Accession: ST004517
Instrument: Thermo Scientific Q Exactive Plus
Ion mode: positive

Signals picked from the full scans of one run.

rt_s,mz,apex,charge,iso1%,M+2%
336,219.1495,1.1e6,2,26,-
336,105.0336,5.5e5,-,-,-
336,333.2650,5.4e5,1,18,-
337,153.1388,2.4e6,1,9,-
337,197.1286,1.5e6,1,10,-
337,136.1122,1.0e6,1,7,-
338,229.0644,5.0e5,-,-,-
339,462.2445,2.0e6,1,23,3
340,118.0863,2.4e6,-,-,-
340,361.2333,1.1e6,1,17,-
340,263.1031,4.5e5,1,15,-
341,113.9638,1.1e6,-,-,-
341,393.1516,1.0e6,1,17,-
341,84.0810,1.0e6,-,-,-
342,158.0965,2.9e6,1,10,-
342,214.0863,2.0e6,1,13,-
342,318.1911,7.8e5,1,13,-
342,372.1863,5.2e5,-,-,-
344,314.2173,3.7e6,1,13,2
344,297.1909,1.5e6,1,13,-
344,342.2487,5.0e5,1,16,-
345,277.1582,7.7e5,1,11,-
345,377.2283,6.2e5,1,20,-
347,229.0974,1.1e6,1,12,-
348,244.0970,9.5e5,1,15,-
350,193.1435,9.2e5,1,9,-
350,430.2647,8.7e5,1,21,-
350,238.2014,5.6e5,-,-,-
350,367.1963,5.4e5,1,14,-
351,403.2702,1.3e6,1,23,-
351,448.2752,9.1e5,1,19,-
352,416.2852,4.1e6,1,20,3
352,393.2094,7.0e5,1,20,-
355,377.1456,2.1e6,1,19,-
357,206.0848,4.4e5,-,-,-
357,204.1144,1.2e6,2,18,-
357,416.2126,6.8e5,1,18,-
357,407.2212,6.0e5,-,-,-
359,385.2068,1.1e6,1,16,-
360,269.1748,3.1e6,1,14,-
